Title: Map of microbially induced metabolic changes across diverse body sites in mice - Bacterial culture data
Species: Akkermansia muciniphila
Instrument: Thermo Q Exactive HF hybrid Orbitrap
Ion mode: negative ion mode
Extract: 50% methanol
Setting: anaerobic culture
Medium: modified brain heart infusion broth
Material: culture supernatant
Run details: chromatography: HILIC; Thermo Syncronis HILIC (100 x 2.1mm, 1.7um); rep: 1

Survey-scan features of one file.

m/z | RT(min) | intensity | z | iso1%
370.160 | 4.66 | 2.6e5 | 1 | 19
288.875 | 4.66 | 2.2e5 | - | -
128.008 | 4.66 | 2.0e5 | - | -
290.872 | 4.66 | 2.0e5 | - | -
128.061 | 4.67 | 3.1e5 | - | -
129.019 | 4.67 | 2.6e5 | - | -
57.975 | 4.68 | 3.0e5 | - | -
469.228 | 4.68 | 1.9e5 | 1 | 25
471.264 | 4.69 | 2.2e5 | 1 | 30
115.003 | 4.69 | 2.0e5 | - | -
282.977 | 4.69 | 1.5e5 | 1 | 14
126.904 | 4.70 | 7.2e5 | - | -
105.989 | 4.70 | 2.3e5 | - | -
187.941 | 4.70 | 2.0e5 | - | -
316.737 | 4.70 | 2.0e5 | - | -
327.027 | 4.70 | 1.8e5 | 1 | 10
165.018 | 4.70 | 1.8e5 | 1 | 9
128.035 | 4.71 | 6.9e7 | 1 | 0
227.103 | 4.71 | 1.1e7 | 1 | 11
61.988 | 4.71 | 4.4e6 | - | -
129.038 | 4.71 | 3.7e6 | 1 | 11
356.144 | 4.71 | 3.0e6 | 1 | 16
455.212 | 4.71 | 3.0e6 | 1 | 21
257.077 | 4.71 | 2.4e6 | 1 | 11
231.930 | 4.71 | 8.8e5 | 1 | 4
290.098 | 4.71 | 6.6e5 | 1 | 10
378.126 | 4.71 | 4.4e5 | 1 | 15
312.118 | 4.71 | 2.8e5 | 1 | 15
178.017 | 4.71 | 2.4e5 | 1 | 7
213.051 | 4.71 | 1.5e5 | - | -
295.032 | 4.71 | 1.4e5 | - | -
308.097 | 4.72 | 2.0e6 | - | -
227.959 | 4.72 | 7.3e5 | - | -
119.975 | 4.72 | 1.8e5 | - | -
268.962 | 4.72 | 1.7e5 | 1 | 11
183.113 | 4.72 | 1.5e5 | 1 | 10
135.970 | 4.73 | 2.5e5 | - | -
407.165 | 4.73 | 1.9e5 | 1 | 16
115.003 | 4.74 | 4.0e5 | 1 | 4
279.058 | 4.75 | 1.2e6 | - | -
128.061 | 4.75 | 4.2e5 | - | -
277.081 | 4.75 | 1.5e5 | 1 | 15
309.100 | 4.76 | 2.3e5 | - | -
128.062 | 4.76 | 2.0e5 | - | -
413.140 | 4.76 | 1.9e5 | - | -
134.047 | 4.77 | 5.9e6 | 1 | 5
115.920 | 4.77 | 2.3e5 | - | -
263.088 | 4.77 | 1.5e5 | 1 | 10
84.009 | 4.78 | 1.0e6 | - | -
196.022 | 4.78 | 6.2e5 | 1 | 7
91.003 | 4.78 | 4.4e5 | - | -
213.012 | 4.79 | 3.3e5 | - | -
150.016 | 4.79 | 1.9e5 | 1 | 6
128.008 | 4.79 | 1.7e5 | - | -
128.062 | 4.81 | 1.5e5 | - | -
242.051 | 4.82 | 1.3e5 | - | -
115.920 | 4.86 | 2.8e5 | - | -
197.807 | 4.87 | 6.9e5 | 1 | 2
195.810 | 4.87 | 5.6e5 | - | -
215.066 | 4.92 | 8.7e5 | 1 | 7
115.039 | 4.93 | 5.1e6 | 1 | 5
171.040 | 4.93 | 3.6e5 | 1 | 6
183.026 | 4.93 | 2.0e5 | 1 | 7
146.045 | 4.98 | 1.2e6 | 1 | 5
188.055 | 4.98 | 8.2e5 | 1 | 6
267.072 | 4.99 | 2.4e6 | 1 | 11
312.155 | 5.00 | 4.8e5 | 1 | 12
257.077 | 5.03 | 4.6e5 | 1 | 9
290.113 | 5.05 | 3.2e5 | 1 | 14
298.139 | 5.06 | 2.7e5 | 1 | 11
200.067 | 5.08 | 2.0e5 | 1 | 7
170.056 | 5.08 | 1.6e5 | 1 | 5
157.871 | 5.10 | 1.4e5 | - | -
190.017 | 5.13 | 1.9e5 | 1 | 5
275.102 | 5.16 | 1.9e6 | 1 | 15
494.260 | 5.17 | 9.0e5 | 1 | 25
259.074 | 5.21 | 4.0e6 | 1 | 11
327.061 | 5.21 | 1.8e5 | 1 | 10
132.867 | 5.23 | 2.4e5 | - | -
134.864 | 5.23 | 1.5e5 | - | -
242.077 | 5.28 | 5.9e5 | 1 | 9
298.139 | 5.28 | 2.8e5 | 1 | 13
146.923 | 5.28 | 1.9e5 | - | -
173.008 | 5.29 | 3.3e6 | 1 | 6
129.019 | 5.29 | 1.3e6 | 1 | 5
85.029 | 5.29 | 5.5e5 | 1 | 3
111.008 | 5.29 | 3.0e5 | 1 | 5
330.103 | 5.38 | 8.1e5 | 1 | 5
192.928 | 5.38 | 1.9e5 | - | -
112.051 | 5.39 | 2.0e5 | 1 | 3
214.082 | 5.42 | 3.8e5 | 1 | 8
184.072 | 5.42 | 1.7e5 | 1 | 7
199.071 | 5.44 | 1.1e7 | 1 | 9
314.113 | 5.44 | 1.1e6 | 1 | 16
399.150 | 5.44 | 8.6e5 | 1 | 18
395.191 | 5.44 | 7.7e5 | 1 | 19
267.058 | 5.44 | 6.2e5 | 1 | 9
201.051 | 5.44 | 4.5e5 | 1 | 7
284.087 | 5.44 | 2.3e5 | 1 | 10
235.048 | 5.44 | 1.3e5 | 1 | 8
